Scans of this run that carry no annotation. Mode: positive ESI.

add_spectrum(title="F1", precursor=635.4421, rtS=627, peakList=[
    (268.2933, 1),
    (283.2647, 1),
    (361.3435, 1),
    (505.3892, 2),
    (506.3845, 2),
    (509.4138, 1),
    (617.4337, 2),
    (621.4673, 1),
    (632.5003, 1),
    (632.5489, 1),
    (633.4249, 1),
    (635.4435, 100)
])

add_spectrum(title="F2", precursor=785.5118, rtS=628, peakList=[
    (146.9820, 20),
    (164.0090, 21),
    (184.0737, 96),
    (599.5002, 11),
    (603.5366, 7),
    (623.5021, 10),
    (645.4858, 29),
    (646.4876, 13),
    (723.4927, 13),
    (743.4624, 16),
    (744.4657, 7),
    (782.5670, 20),
    (783.5649, 11),
    (785.5126, 100)
])

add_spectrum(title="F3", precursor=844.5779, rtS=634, peakList=[
    (149.1321, 2),
    (175.1315, 2),
    (184.0723, 29),
    (185.0807, 3),
    (263.2403, 3),
    (265.2520, 9),
    (337.2715, 4),
    (538.2899, 4),
    (545.4924, 20),
    (546.4966, 7),
    (679.4604, 3),
    (764.5355, 3),
    (841.5544, 3),
    (844.5800, 100)
])

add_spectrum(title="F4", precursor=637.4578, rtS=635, peakList=[
    (268.3001, 3),
    (311.2982, 2),
    (337.2752, 3),
    (507.3955, 3),
    (619.4523, 2),
    (634.3475, 3),
    (637.4575, 100)
])

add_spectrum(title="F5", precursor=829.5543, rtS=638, peakList=[
    (146.9805, 10),
    (184.0728, 91),
    (475.2852, 6),
    (478.3356, 5),
    (623.4923, 5),
    (649.5140, 22),
    (650.5264, 6),
    (773.4566, 4),
    (773.5148, 25),
    (774.5103, 12),
    (776.6119, 5),
    (829.5591, 100)
])

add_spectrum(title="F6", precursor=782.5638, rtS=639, peakList=[
    (146.9821, 47),
    (164.0087, 4),
    (164.9942, 6),
    (184.0732, 100),
    (185.0764, 5),
    (577.5182, 13),
    (578.5236, 9),
    (599.5046, 23),
    (600.5032, 10),
    (645.4907, 5),
    (723.4930, 34),
    (724.4984, 18),
    (780.5442, 5),
    (782.5651, 58)
])

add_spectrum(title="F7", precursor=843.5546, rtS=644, peakList=[
    (87.0463, 2),
    (184.0733, 8),
    (361.2765, 1),
    (417.2498, 4),
    (475.2823, 3),
    (533.3248, 2),
    (545.4907, 1),
    (591.3767, 3),
    (765.4899, 1),
    (782.5779, 1),
    (820.5527, 2),
    (821.0638, 1),
    (841.5787, 1),
    (843.5527, 100)
])

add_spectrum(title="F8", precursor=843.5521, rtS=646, peakList=[
    (87.0454, 2),
    (184.0742, 4),
    (200.1228, 2),
    (417.2457, 2),
    (475.2910, 2),
    (533.3314, 2),
    (591.3753, 2),
    (592.3755, 1),
    (649.4109, 2),
    (707.4575, 2),
    (765.4953, 1),
    (821.0574, 1),
    (841.0728, 2),
    (843.5547, 100)
])

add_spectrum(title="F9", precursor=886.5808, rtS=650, peakList=[
    (188.0925, 18),
    (203.1806, 7),
    (206.1037, 9),
    (220.0370, 8),
    (279.2672, 42),
    (280.2732, 9),
    (361.2751, 12),
    (362.2766, 8),
    (562.2886, 12),
    (583.5068, 100),
    (584.5139, 37),
    (802.5394, 9),
    (803.5409, 10),
    (886.5872, 10)
])

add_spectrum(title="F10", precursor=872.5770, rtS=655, peakList=[
    (87.0460, 2),
    (184.0736, 14),
    (200.1227, 2),
    (475.2898, 2),
    (533.3314, 2),
    (591.3731, 2),
    (601.5184, 2),
    (649.4108, 2),
    (707.4526, 2),
    (765.4944, 2),
    (850.0779, 2),
    (870.0974, 2),
    (870.6957, 3),
    (872.5751, 100)
])

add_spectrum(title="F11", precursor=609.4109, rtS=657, peakList=[
    (280.2658, 4),
    (563.5547, 4),
    (609.4118, 100)
])

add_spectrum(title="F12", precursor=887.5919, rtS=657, peakList=[
    (121.0996, 4),
    (188.0912, 10),
    (203.1812, 4),
    (261.2593, 4),
    (279.2672, 17),
    (361.2737, 6),
    (562.2959, 8),
    (583.5089, 38),
    (584.5119, 17),
    (585.5130, 4),
    (679.4576, 4),
    (802.5416, 3),
    (850.5578, 4),
    (887.5988, 100)
])

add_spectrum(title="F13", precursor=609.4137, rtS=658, peakList=[
    (282.3206, 8),
    (438.2862, 4),
    (607.5268, 4),
    (609.4122, 100)
])

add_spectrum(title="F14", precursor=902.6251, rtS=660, peakList=[
    (184.0751, 7),
    (220.0387, 6),
    (326.0613, 5),
    (341.3041, 8),
    (601.5204, 48),
    (602.5204, 23),
    (603.5341, 7),
    (625.5200, 9),
    (626.5234, 7),
    (820.5426, 5),
    (902.6185, 100)
])

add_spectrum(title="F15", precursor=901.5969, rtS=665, peakList=[
    (87.0462, 1),
    (157.1254, 1),
    (200.1219, 2),
    (417.2473, 2),
    (475.2852, 2),
    (533.3326, 2),
    (591.3721, 2),
    (601.5131, 3),
    (649.4172, 1),
    (707.4499, 2),
    (765.4943, 1),
    (823.5430, 1),
    (881.5818, 2),
    (901.5970, 100)
])

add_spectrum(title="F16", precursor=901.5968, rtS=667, peakList=[
    (87.0460, 1),
    (200.1243, 2),
    (359.2021, 1),
    (417.2471, 2),
    (475.2857, 2),
    (533.3248, 2),
    (591.3671, 3),
    (601.5197, 3),
    (649.4177, 2),
    (707.4568, 2),
    (823.5306, 1),
    (899.1207, 2),
    (899.5996, 1),
    (901.5962, 100)
])

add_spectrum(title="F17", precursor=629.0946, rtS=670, peakList=[
    (496.3269, 3),
    (621.4209, 3),
    (629.0936, 100)
])

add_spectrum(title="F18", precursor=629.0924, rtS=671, peakList=[
    (585.5309, 2),
    (621.4308, 2),
    (629.0930, 100)
])

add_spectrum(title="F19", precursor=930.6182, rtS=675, peakList=[
    (200.1226, 2),
    (206.1403, 1),
    (417.2485, 2),
    (475.2865, 2),
    (533.3335, 3),
    (534.3442, 1),
    (591.3751, 2),
    (649.4165, 2),
    (707.4499, 1),
    (765.4963, 1),
    (823.5291, 1),
    (881.5810, 1),
    (928.1408, 2),
    (930.6177, 100)
])

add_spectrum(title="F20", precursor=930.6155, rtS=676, peakList=[
    (87.0433, 1),
    (200.1200, 2),
    (326.0602, 2),
    (417.2497, 1),
    (475.2918, 2),
    (533.3309, 2),
    (591.3757, 2),
    (707.4595, 2),
    (765.5005, 1),
    (823.5433, 2),
    (907.6249, 1),
    (928.1398, 2),
    (928.6373, 2),
    (930.6146, 100)
])

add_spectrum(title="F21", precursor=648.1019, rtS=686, peakList=[
    (252.2684, 3),
    (264.2682, 34),
    (265.2744, 4),
    (282.2794, 6),
    (313.1997, 3),
    (586.5121, 3),
    (632.0838, 2),
    (632.6342, 2),
    (648.1032, 100)
])

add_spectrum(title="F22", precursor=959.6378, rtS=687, peakList=[
    (157.1208, 2),
    (200.1233, 2),
    (233.1695, 2),
    (417.2474, 2),
    (475.2814, 3),
    (533.3386, 2),
    (591.3745, 2),
    (707.4513, 3),
    (765.5087, 2),
    (823.5400, 2),
    (881.5875, 2),
    (957.1614, 2),
    (957.6659, 2),
    (959.6380, 100)
])

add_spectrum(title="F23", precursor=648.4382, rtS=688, peakList=[
    (87.0450, 2),
    (252.2668, 2),
    (264.2675, 25),
    (265.2723, 4),
    (282.2761, 3),
    (342.2225, 2),
    (438.2941, 2),
    (525.3403, 2),
    (632.0949, 2),
    (632.4189, 2),
    (632.6365, 3),
    (632.7608, 2),
    (633.6398, 2),
    (648.4402, 100)
])

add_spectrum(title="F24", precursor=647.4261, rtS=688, peakList=[
    (252.2710, 4),
    (264.2684, 40),
    (265.2707, 4),
    (282.2751, 10),
    (533.3302, 3),
    (586.5280, 4),
    (632.4099, 4),
    (633.6502, 3),
    (645.5453, 4),
    (647.4232, 100)
])

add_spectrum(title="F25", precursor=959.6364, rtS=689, peakList=[
    (117.0897, 1),
    (157.1217, 2),
    (475.2919, 2),
    (533.3351, 2),
    (591.3751, 2),
    (649.4177, 2),
    (679.4456, 1),
    (707.4620, 1),
    (765.4968, 2),
    (823.5458, 2),
    (881.5836, 2),
    (957.1562, 1),
    (957.6580, 2),
    (959.6378, 100)
])

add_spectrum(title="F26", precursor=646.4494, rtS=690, peakList=[
    (252.2659, 17),
    (264.2679, 100),
    (265.2683, 12),
    (282.2804, 27),
    (447.2880, 12),
    (452.2950, 11),
    (467.8107, 11),
    (632.0854, 34),
    (632.4257, 20),
    (632.7596, 14),
    (643.5170, 18),
    (644.5248, 14)
])

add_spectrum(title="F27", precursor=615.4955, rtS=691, peakList=[
    (612.4290, 3),
    (615.4956, 100)
])

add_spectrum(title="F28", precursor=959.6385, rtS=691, peakList=[
    (87.0465, 2),
    (175.1337, 1),
    (203.1322, 2),
    (475.2895, 2),
    (533.3361, 2),
    (591.3663, 1),
    (650.4324, 2),
    (765.4977, 2),
    (823.5479, 1),
    (957.1638, 2),
    (959.6407, 100)
])

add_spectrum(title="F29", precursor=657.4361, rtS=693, peakList=[
    (184.0771, 14),
    (642.0995, 8),
    (642.4388, 7),
    (654.3914, 7),
    (657.4371, 100)
])

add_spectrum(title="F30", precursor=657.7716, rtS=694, peakList=[
    (642.7701, 8),
    (655.4418, 4),
    (657.7715, 100)
])

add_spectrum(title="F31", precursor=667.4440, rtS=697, peakList=[
    (337.2713, 3),
    (475.2900, 3),
    (510.8291, 4),
    (651.4383, 3),
    (651.7733, 4),
    (652.1003, 4),
    (667.4448, 100)
])

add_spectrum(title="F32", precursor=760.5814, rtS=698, peakList=[
    (148.0054, 24),
    (184.0734, 100),
    (185.0762, 8),
    (756.9910, 8),
    (757.3878, 2),
    (757.4917, 7),
    (757.9896, 2),
    (760.5795, 17)
])

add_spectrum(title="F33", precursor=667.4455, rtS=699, peakList=[
    (380.2523, 3),
    (409.2664, 2),
    (438.2867, 2),
    (475.2871, 2),
    (568.3596, 2),
    (591.3668, 3),
    (651.4375, 3),
    (651.7692, 3),
    (652.1022, 4),
    (665.5613, 2),
    (667.4476, 100)
])

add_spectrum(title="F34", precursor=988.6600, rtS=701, peakList=[
    (200.1188, 2),
    (591.3661, 4),
    (707.4577, 2),
    (823.5266, 2),
    (939.6227, 2),
    (986.1912, 2),
    (986.6981, 4),
    (988.6577, 100)
])

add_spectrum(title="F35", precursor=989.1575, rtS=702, peakList=[
    (87.0455, 5),
    (200.1221, 2),
    (591.3777, 3),
    (765.4924, 3),
    (823.5148, 3),
    (986.1656, 2),
    (987.1838, 4),
    (989.1600, 100)
])

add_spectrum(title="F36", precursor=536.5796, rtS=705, peakList=[
    (250.2557, 14),
    (264.2696, 4),
    (265.2723, 4),
    (282.2799, 6),
    (284.2969, 7),
    (299.3027, 3),
    (536.5802, 100)
])

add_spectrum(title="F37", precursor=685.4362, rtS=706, peakList=[
    (115.9668, 1),
    (184.0735, 1),
    (683.4493, 1),
    (685.4363, 100)
])

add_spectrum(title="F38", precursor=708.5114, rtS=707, peakList=[
    (361.2746, 5),
    (439.2046, 9),
    (495.2665, 66),
    (496.2698, 22),
    (551.3282, 91),
    (552.3310, 31),
    (553.3299, 9),
    (607.3906, 95),
    (608.3940, 47),
    (609.3984, 10),
    (663.4531, 100),
    (664.4587, 52),
    (665.4594, 10),
    (708.5072, 20)
])

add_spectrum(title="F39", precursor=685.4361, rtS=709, peakList=[
    (685.4363, 100)
])

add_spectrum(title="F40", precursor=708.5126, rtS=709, peakList=[
    (439.2043, 9),
    (440.2097, 3),
    (495.2671, 55),
    (496.2691, 19),
    (551.3293, 80),
    (552.3311, 30),
    (553.3413, 4),
    (607.3907, 100),
    (608.3964, 42),
    (609.4023, 7),
    (663.4536, 89),
    (664.4585, 46),
    (665.4578, 10),
    (708.5116, 17)
])

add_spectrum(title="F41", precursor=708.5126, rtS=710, peakList=[
    (439.2041, 12),
    (495.2663, 90),
    (496.2707, 25),
    (497.2755, 5),
    (551.3290, 100),
    (552.3334, 34),
    (553.3410, 6),
    (607.3910, 100),
    (608.3962, 43),
    (609.3995, 8),
    (663.4546, 83),
    (664.4581, 46),
    (665.4623, 10),
    (708.5096, 14)
])

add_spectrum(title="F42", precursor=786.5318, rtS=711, peakList=[
    (123.0931, 18),
    (124.0875, 100),
    (125.0820, 31),
    (146.9828, 6),
    (184.0744, 28),
    (495.2655, 5),
    (551.3311, 11),
    (607.3920, 14),
    (608.3935, 6),
    (663.4566, 10),
    (664.4543, 4),
    (665.4597, 3),
    (783.5659, 8),
    (786.5245, 6)
])

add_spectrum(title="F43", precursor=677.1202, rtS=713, peakList=[
    (495.2697, 7),
    (551.3317, 16),
    (607.3927, 9),
    (661.7952, 5),
    (663.4574, 9),
    (677.1202, 100)
])

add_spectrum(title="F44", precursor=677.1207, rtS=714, peakList=[
    (495.2659, 6),
    (591.3669, 5),
    (677.1188, 100)
])

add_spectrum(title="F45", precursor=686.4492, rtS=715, peakList=[
    (184.0706, 3),
    (591.3770, 1),
    (651.7771, 1),
    (667.7726, 1),
    (670.7852, 4),
    (671.1164, 6),
    (683.4293, 3),
    (686.4476, 100)
])

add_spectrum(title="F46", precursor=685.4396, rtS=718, peakList=[
    (184.0758, 4),
    (510.3302, 3),
    (539.3464, 3),
    (615.4860, 6),
    (616.5029, 4),
    (670.7793, 7),
    (671.1101, 4),
    (671.4487, 4),
    (671.7730, 5),
    (683.3865, 3),
    (685.4349, 100)
])

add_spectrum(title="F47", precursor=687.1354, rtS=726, peakList=[
    (184.0711, 7),
    (615.4986, 6),
    (616.4980, 8),
    (671.1233, 3),
    (683.4465, 3),
    (684.4307, 4),
    (685.4391, 40),
    (687.1354, 100)
])

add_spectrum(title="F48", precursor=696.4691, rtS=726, peakList=[
    (184.0748, 7),
    (696.4659, 100)
])

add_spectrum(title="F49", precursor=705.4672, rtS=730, peakList=[
    (417.2381, 3),
    (423.2650, 5),
    (641.5202, 15),
    (642.5131, 4),
    (690.1346, 11),
    (690.4631, 5),
    (705.4636, 100)
])

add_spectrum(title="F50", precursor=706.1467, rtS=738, peakList=[
    (690.4692, 4),
    (706.1490, 100)
])

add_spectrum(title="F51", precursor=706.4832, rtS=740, peakList=[
    (705.4687, 20),
    (705.7970, 21),
    (706.0569, 3),
    (706.1464, 96),
    (706.4803, 100),
    (706.8209, 67)
])

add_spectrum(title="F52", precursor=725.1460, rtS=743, peakList=[
    (364.2614, 4),
    (452.2860, 4),
    (685.4342, 12),
    (686.4291, 4),
    (706.4752, 6),
    (709.4645, 5),
    (722.4842, 4),
    (725.1492, 100)
])

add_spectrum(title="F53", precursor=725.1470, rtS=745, peakList=[
    (685.4354, 9),
    (706.1455, 3),
    (709.4760, 8),
    (709.8068, 8),
    (710.4778, 5),
    (725.1459, 100)
])

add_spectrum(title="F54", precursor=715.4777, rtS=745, peakList=[
    (712.4340, 48),
    (713.3534, 11),
    (713.4499, 14),
    (715.4853, 100)
])

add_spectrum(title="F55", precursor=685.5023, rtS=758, peakList=[
    (617.5127, 100),
    (618.5138, 55),
    (619.5231, 9),
    (683.3968, 5)
])

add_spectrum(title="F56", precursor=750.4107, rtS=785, peakList=[
    (184.0730, 6),
    (359.2591, 1),
    (390.2763, 1),
    (709.3812, 100),
    (710.2610, 1),
    (710.3837, 47),
    (711.3795, 49),
    (712.3843, 17),
    (713.3846, 2),
    (750.4086, 1)
])

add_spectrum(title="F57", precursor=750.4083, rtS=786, peakList=[
    (184.0734, 12),
    (359.2596, 2),
    (361.2737, 1),
    (693.3497, 1),
    (709.3807, 100),
    (710.3843, 44),
    (711.3801, 49),
    (712.3838, 18),
    (713.3828, 3)
])

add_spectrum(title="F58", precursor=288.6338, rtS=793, peakList=[
    (86.0974, 18),
    (104.1069, 21),
    (116.9833, 12),
    (125.0007, 66),
    (131.0001, 16),
    (132.9961, 10),
    (140.9844, 20),
    (142.9998, 23),
    (157.0152, 16),
    (181.0253, 17),
    (184.0737, 100),
    (240.0993, 30),
    (256.0936, 13),
    (258.0189, 13)
])

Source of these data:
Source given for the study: food metagenome
Acquired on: maXis
This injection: material: beef heart 7; method: dilution 5x
Study: GFOP - subsets - Qemistree
Tags: food, global foodomics
